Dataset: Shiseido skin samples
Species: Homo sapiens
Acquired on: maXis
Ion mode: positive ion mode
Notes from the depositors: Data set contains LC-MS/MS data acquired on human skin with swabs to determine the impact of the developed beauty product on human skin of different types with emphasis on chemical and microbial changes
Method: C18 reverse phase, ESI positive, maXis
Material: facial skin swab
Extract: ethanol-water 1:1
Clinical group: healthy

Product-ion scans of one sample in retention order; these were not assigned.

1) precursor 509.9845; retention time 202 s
224.002 22
248.943 13
251.933 17
256.096 14
289.880 12
299.920 12
310.365 18
333.807 17
411.934 13
439.149 13
451.992 13
452.409 12
452.832 13
455.761 17
476.229 16
498.496 13
507.491 100
507.988 33

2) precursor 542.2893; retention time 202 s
89.061 100
133.083 45
133.105 34
177.106 43
177.121 39
215.065 33
220.124 35
225.111 40
330.382 32
338.897 36
359.878 35
387.897 35
388.893 33
405.214 39
433.192 33
481.269 49
507.495 84
525.289 38

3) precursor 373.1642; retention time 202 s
147.068 56
164.951 60
206.080 49
233.061 68
239.928 55
251.067 50
285.065 34
290.950 75
321.130 77
323.397 100
326.865 39
329.852 71
330.056 84
330.664 92
335.128 33
352.897 55
354.893 71
371.154 43

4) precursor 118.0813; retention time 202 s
81.957 100

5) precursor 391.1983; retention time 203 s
89.058 54
103.076 54
104.079 42
147.103 69
166.089 30
188.096 27
195.110 54
204.114 32
230.031 28
294.039 31
295.948 28
297.193 27
300.877 26
300.917 28
352.869 39
388.712 89
388.884 41
389.207 100

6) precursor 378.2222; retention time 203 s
89.058 63
90.061 17
103.074 100
133.087 98
147.101 45
164.098 19
177.089 19
177.110 41
178.122 24
195.118 17
265.165 28
283.175 34
297.918 25
322.873 21
330.014 16
341.211 16
344.874 18
353.192 18

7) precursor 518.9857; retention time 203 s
216.123 34
281.968 35
286.890 39
317.855 46
339.931 38
342.920 32
395.467 45
419.995 33
425.845 43
431.844 42
433.936 41
480.486 42
484.325 33
493.505 34
498.493 84
507.516 82
508.021 100
510.493 36

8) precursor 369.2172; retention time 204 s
101.060 36
103.072 22
129.053 36
147.063 53
147.098 22
177.110 34
187.072 22
206.066 15
212.914 19
251.120 69
263.045 20
276.092 22
299.832 14
314.866 31
315.956 35
323.855 53
367.207 100
369.214 19

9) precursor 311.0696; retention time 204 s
92.049 5
108.042 17
155.070 5
156.011 85
156.076 100
157.015 9
157.079 5
173.061 9
218.021 22
219.024 7
230.083 9
236.035 11
245.104 32
246.107 8

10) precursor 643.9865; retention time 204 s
178.095 5
261.124 5
312.088 7
333.064 100
334.068 15
338.882 6
384.856 5
452.114 8
506.159 6
509.243 5
530.356 6
536.297 7
570.538 6
572.392 5
587.786 8
609.137 5
613.708 7
629.184 6

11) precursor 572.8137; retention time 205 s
107.071 79
172.032 69
178.115 63
262.118 77
282.899 59
371.854 85
373.155 59
420.794 100
437.479 66
448.941 68
470.841 58
516.495 81
524.256 85
549.523 66
561.842 80
562.565 97
564.817 59
570.828 64

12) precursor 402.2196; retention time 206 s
89.059 82
103.074 100
105.084 10
133.085 33
135.105 13
147.100 50
151.081 9
166.090 12
191.127 27
195.110 14
211.874 13
287.153 12
327.198 19
342.241 10
355.142 9
375.199 18
385.047 10
395.689 9

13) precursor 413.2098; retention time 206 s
89.056 100
103.077 56
133.084 63
167.068 49
203.127 47
218.038 56
249.126 46
259.018 51
263.102 51
304.110 55
309.193 56
333.872 69
375.204 64
385.039 81
387.044 55
402.010 52
402.745 47
410.226 49

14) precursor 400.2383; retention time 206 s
87.049 14
89.060 61
90.062 10
103.074 100
133.088 60
147.102 70
179.126 17
188.105 26
191.126 19
231.938 11
235.155 10
253.173 13
265.163 17
316.091 11
327.128 16
338.138 12
371.232 12
380.720 15

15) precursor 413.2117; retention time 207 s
103.073 63
133.085 74
188.995 82
293.145 59
300.100 39
309.112 42
311.689 64
336.991 55
342.846 38
349.039 57
363.063 38
368.876 95
390.203 75
393.243 51
393.891 76
396.870 100
398.236 61
411.295 63

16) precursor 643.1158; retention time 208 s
151.035 100
177.120 52
181.042 50
297.085 50
303.121 60
308.916 46
337.135 52
384.789 80
449.149 78
469.543 51
490.805 68
502.896 65
508.788 48
518.801 87
551.348 61
565.120 97
569.811 57
573.711 58

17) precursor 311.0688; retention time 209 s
147.053 63
156.006 47
157.008 35
157.085 70
157.924 67
213.040 42
218.022 48
236.875 72
237.897 45
240.143 59
253.049 34
265.105 70
269.143 30
276.910 100
283.112 43
291.232 50
301.099 50
309.196 41

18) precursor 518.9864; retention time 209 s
133.087 39
161.114 24
181.083 29
306.861 26
321.928 47
384.269 24
422.444 28
443.221 24
465.658 28
498.482 32
498.523 40
498.548 38
498.605 37
501.680 28
507.496 100
508.017 24
510.497 26
511.545 26

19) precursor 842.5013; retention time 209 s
103.073 42
133.086 100
196.075 96
253.082 41
313.107 42
387.990 46
441.265 91
492.995 42
497.140 59
534.893 84
564.778 52
568.775 70
625.709 94
673.111 51
698.728 78
708.379 42
757.225 47
825.482 62

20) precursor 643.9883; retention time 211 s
167.067 26
279.107 31
394.158 29
431.085 28
465.737 42
465.816 21
472.885 29
526.224 24
548.841 22
588.176 24
597.778 27
597.898 31
599.507 33
628.195 21
640.336 26
641.348 100
641.851 66
641.876 56

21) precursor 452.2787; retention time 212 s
103.081 46
117.090 34
147.102 100
177.113 89
195.122 43
199.090 76
221.149 50
232.125 58
270.874 47
345.012 47
346.722 47
387.847 32
407.182 59
424.440 45
432.818 40
446.255 72
447.338 33
449.906 40

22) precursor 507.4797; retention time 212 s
167.936 53
199.069 62
263.088 59
313.345 59
314.374 72
321.880 63
345.310 61
362.175 61
369.372 71
391.867 53
395.472 60
406.098 61
451.495 59
475.925 65
480.576 57
498.489 71
498.991 100
505.264 77

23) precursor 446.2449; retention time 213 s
89.060 39
103.076 100
133.085 62
144.074 24
147.100 35
166.092 23
173.098 31
188.102 21
253.167 23
271.915 23
287.105 21
321.874 24
325.815 21
368.888 21
378.863 21
385.899 21
399.005 22
430.032 25

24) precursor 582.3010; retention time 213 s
87.041 44
133.083 42
177.114 49
242.957 37
245.837 35
251.084 46
254.130 38
262.121 58
269.970 45
306.873 42
317.097 36
356.930 39
391.317 33
448.103 33
466.272 36
505.809 58
579.843 100
580.342 67

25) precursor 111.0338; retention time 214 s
74.974 23
87.003 36
88.021 100
92.991 25
96.004 28
97.028 49
97.965 6
100.030 19

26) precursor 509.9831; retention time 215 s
225.060 19
233.068 23
248.925 21
261.085 19
296.371 19
333.153 22
355.890 28
391.821 20
406.073 21
414.467 23
414.840 39
425.122 19
442.487 23
471.662 21
476.248 52
498.485 37
507.504 100
508.008 23

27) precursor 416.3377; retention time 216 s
177.113 58
207.907 100
219.015 73
221.140 55
273.045 16
275.018 83
277.092 49
282.908 45
321.378 62
332.914 78
339.028 41
354.781 34
354.844 77
360.865 37
385.182 65
387.873 90
399.323 43
414.034 41

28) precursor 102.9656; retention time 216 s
84.956 34
88.021 100
97.025 36
98.072 5
102.967 37

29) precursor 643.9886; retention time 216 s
133.089 69
163.079 72
262.161 74
307.230 62
326.115 77
345.134 85
355.721 79
441.327 83
462.054 71
466.331 65
479.042 94
488.753 100
509.284 77
527.290 95
531.154 68
560.290 83
640.337 94
642.308 97

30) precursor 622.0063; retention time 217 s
221.152 26
233.110 27
245.933 26
254.141 32
289.946 29
290.925 54
313.136 30
320.184 26
327.202 33
331.954 54
336.075 35
352.942 30
393.964 50
408.338 34
455.986 26
540.005 100
613.896 29
616.371 35

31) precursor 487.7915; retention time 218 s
89.059 65
97.073 56
103.073 41
133.077 67
147.098 100
199.095 40
257.053 39
267.946 41
303.135 41
315.221 42
329.217 54
347.150 44
386.798 65
417.076 41
423.227 44
428.982 40
430.936 43
444.852 52

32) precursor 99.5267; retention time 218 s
79.017 50
81.519 29
87.002 19
90.524 100
99.530 5

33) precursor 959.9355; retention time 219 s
93.070 49
215.044 47
276.060 56
339.129 36
397.163 41
507.136 43
561.161 49
599.510 68
621.158 38
731.711 45
732.200 53
735.713 41
793.886 60
795.596 64
823.054 42
898.946 45
902.473 38
957.163 100

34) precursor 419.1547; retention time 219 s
217.094 46
235.093 47
265.082 34
265.116 31
269.092 36
279.108 31
299.103 31
310.075 36
315.086 87
323.132 33
329.886 40
330.111 92
333.826 34
383.112 40
383.143 100
384.153 49
401.159 62
403.159 41

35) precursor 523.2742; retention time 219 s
250.869 64
256.980 66
264.108 83
276.069 73
327.979 64
367.081 100
391.451 100
395.874 88
401.141 64
429.082 60
445.154 61
451.488 66
459.044 69
460.501 66
508.519 64
520.280 60
520.809 77
521.315 70

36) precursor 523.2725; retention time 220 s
89.057 29
103.072 100
131.066 29
133.085 91
168.980 34
181.046 33
226.082 28
231.107 29
308.103 30
327.195 33
378.931 30
407.894 29
454.890 31
486.317 37
498.480 34
503.554 38
507.500 65
520.817 29

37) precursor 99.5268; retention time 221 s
80.989 58
82.013 71
97.030 100

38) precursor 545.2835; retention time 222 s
89.058 91
133.085 81
161.092 65
221.132 67
323.049 87
329.341 66
329.957 68
403.235 76
422.110 68
427.139 90
432.336 82
436.801 100
451.944 65
453.478 66
475.077 73
492.810 79
514.866 65
543.329 83

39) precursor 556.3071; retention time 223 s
89.058 100
131.069 50
134.087 49
148.104 52
175.100 34
188.101 47
205.087 38
221.137 49
241.066 34
304.872 41
311.874 40
346.074 46
369.164 38
403.132 37
419.212 46
475.557 61
516.500 55
537.288 40

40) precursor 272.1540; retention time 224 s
88.076 14
89.078 6
153.060 3
165.068 5
166.076 3
167.086 100
168.087 9
183.079 5
184.091 2
198.070 3
223.942 4
232.935 3
242.126 3
252.940 3
254.239 3
255.109 4
256.096 3
268.934 3

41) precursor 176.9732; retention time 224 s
97.972 62
125.003 100
158.973 51

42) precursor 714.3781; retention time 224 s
177.112 79
207.050 62
307.163 71
353.064 61
428.298 63
449.430 73
465.716 66
529.945 64
539.223 82
558.748 95
606.368 58
619.970 92
625.565 100
662.745 62
704.918 67
711.391 65
711.909 64
711.964 69

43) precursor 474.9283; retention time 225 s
90.065 20
102.069 35
133.085 100
159.088 18
177.112 83
178.113 20
188.107 25
199.143 18
223.957 18
251.257 19
283.893 23
330.893 23
375.198 18
381.769 22
409.066 18
443.826 21
465.821 23
471.908 23

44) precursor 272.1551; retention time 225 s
88.074 8
163.055 4
165.068 4
167.085 100
168.085 10
169.088 4
183.081 15
183.106 5
184.071 3
200.932 4
208.925 4
230.926 5
231.935 5
234.956 5
235.950 3
252.964 5
253.959 4
254.914 4

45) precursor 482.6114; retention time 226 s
89.058 46
91.060 27
131.067 24
133.086 100
134.087 26
177.113 35
199.125 24
279.062 28
338.903 25
340.082 33
350.896 35
374.824 27
377.326 27
385.090 24
386.893 25
397.253 29
444.122 25
446.858 25

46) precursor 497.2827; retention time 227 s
89.057 62
124.079 20
133.087 100
134.085 43
155.097 24
173.121 30
175.095 21
177.110 75
178.114 28
188.102 21
191.128 22
265.169 25
283.169 32
320.674 23
321.928 19
327.209 18
348.922 19
433.136 22

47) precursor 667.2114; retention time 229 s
151.036 69
203.070 78
227.147 96
271.102 63
287.055 84
405.816 74
440.097 60
447.783 54
449.227 54
454.797 53
553.291 88
571.814 69
571.977 56
589.171 54
607.989 89
658.208 100
665.216 58
665.300 54

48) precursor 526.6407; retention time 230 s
89.059 43
132.083 26
133.086 100
134.088 24
177.111 74
186.118 26
190.119 21
193.081 21
232.134 25
283.177 65
306.845 19
429.987 20
452.065 20
468.318 20
480.797 19
481.274 23
498.472 20
516.720 27

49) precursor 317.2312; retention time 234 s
115.035 1
198.184 100
199.189 9
242.209 1
265.174 1
299.238 1

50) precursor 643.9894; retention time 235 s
147.042 81
261.075 57
392.822 75
398.161 51
400.078 77
417.155 100
435.833 77
449.100 65
464.100 60
482.228 98
503.739 60
521.161 61
537.028 52
537.184 61
566.749 69
616.429 95
622.998 57
642.377 64

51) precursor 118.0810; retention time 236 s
117.970 27
118.085 100

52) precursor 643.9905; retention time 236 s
167.069 40
207.081 67
209.081 59
260.109 49
287.121 50
305.138 67
312.840 49
316.932 56
343.133 45
384.038 54
391.035 54
399.154 67
433.070 71
519.107 43
588.573 43
627.207 52
641.222 57
642.215 100

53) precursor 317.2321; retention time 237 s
106.869 6
145.089 18
198.182 100
198.225 6
218.883 10
223.928 9
264.176 7
269.881 31
273.174 48
277.205 25
285.181 26
289.816 34
300.905 23
301.074 11
315.172 24

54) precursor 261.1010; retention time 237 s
106.922 22
244.097 84
254.080 100
255.091 57

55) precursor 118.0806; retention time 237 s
100.022 14
118.082 100

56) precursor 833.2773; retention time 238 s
153.054 100
175.030 79
205.044 77
233.097 52
241.987 44
246.043 69
246.923 52
247.058 41
358.148 43
409.115 41
448.125 42
473.144 47
593.218 46
605.675 55
636.211 42
651.126 52
697.062 50
831.282 58

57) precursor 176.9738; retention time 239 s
114.014 37
124.998 26
174.985 38
176.975 100

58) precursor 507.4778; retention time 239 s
133.086 100
140.069 31
166.096 62
177.115 68
221.146 48
284.136 34
331.136 41
344.941 37
348.164 31
361.125 47
375.200 36
399.856 29
401.983 47
403.138 37
423.078 29
455.833 30
492.275 31
498.524 34

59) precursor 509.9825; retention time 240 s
133.089 41
178.112 24
232.124 31
233.055 22
267.154 23
313.879 21
350.884 27
378.895 21
387.466 31
395.480 26
433.948 38
454.933 50
498.490 61
499.481 21
499.523 32
501.758 22
507.500 100
507.993 42

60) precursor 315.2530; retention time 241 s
125.097 3
149.055 2
155.146 4
189.038 2
203.052 2
212.200 100
212.270 4
213.204 13
217.122 2
234.895 3
237.060 2
267.920 2
275.956 2
279.227 3
287.109 2
294.917 2
296.927 2
302.980 4

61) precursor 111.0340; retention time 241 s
88.022 100
92.940 30
97.027 42
100.032 39

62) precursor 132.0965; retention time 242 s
86.092 68
111.037 38
113.961 100
130.090 35

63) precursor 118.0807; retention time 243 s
100.023 21
104.038 17
118.083 100

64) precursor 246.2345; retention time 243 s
93.915 12
103.076 100
173.133 44
227.183 66
238.918 53

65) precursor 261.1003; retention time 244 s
157.943 12
239.150 100
253.902 12

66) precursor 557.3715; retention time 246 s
115.076 40
125.094 49
145.017 41
155.010 39
173.117 60
180.035 42
191.124 100
207.066 55
249.170 58
305.855 37
318.048 42
319.248 40
365.256 47
404.934 57
426.067 37
458.663 53
547.273 51
554.803 41

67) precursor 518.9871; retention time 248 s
95.012 25
133.090 25
189.107 28
202.998 28
248.918 29
322.198 24
340.116 34
351.400 25
354.316 27
423.853 24
431.842 25
460.505 32
486.788 28
498.504 38
500.801 24
502.259 29
507.493 100
510.004 30

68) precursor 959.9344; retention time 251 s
131.045 66
195.084 100
225.071 73
256.110 55
381.128 69
384.865 65
407.025 79
420.952 55
444.733 77
581.183 82
650.109 89
673.032 67
730.746 58
731.289 54
769.665 90
790.260 65
825.283 82
957.981 55

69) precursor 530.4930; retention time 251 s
89.059 70
125.103 36
168.104 39
199.124 38
210.114 45
283.176 49
286.150 41
299.902 38
314.837 48
354.810 33
464.870 40
484.997 49
498.500 31
506.826 39
507.493 100
511.299 36
513.260 40
528.020 37

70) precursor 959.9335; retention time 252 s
151.066 60
180.075 51
202.059 48
209.078 42
323.088 50
333.139 62
397.091 46
483.277 64
552.182 38
563.619 58
582.717 46
626.355 39
674.165 46
705.624 38
766.892 100
807.121 76
833.941 56
861.060 39

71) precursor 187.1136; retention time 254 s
90.949 100
127.073 41
153.009 55
170.954 75

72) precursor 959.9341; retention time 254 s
179.074 59
219.129 57
420.098 58
479.096 62
500.180 86
501.052 55
537.361 80
557.197 68
591.951 57
617.820 72
765.389 51
799.531 73
838.781 62
843.503 79
902.803 56
920.268 67
930.514 51
943.701 100

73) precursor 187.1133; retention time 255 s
125.983 100
127.981 63
134.941 100
155.108 98
163.128 69
165.000 53
171.133 34

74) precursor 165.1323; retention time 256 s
83.058 34
86.964 36
93.070 49
96.080 45
111.114 33
112.119 5
138.124 100
147.990 26
150.078 41
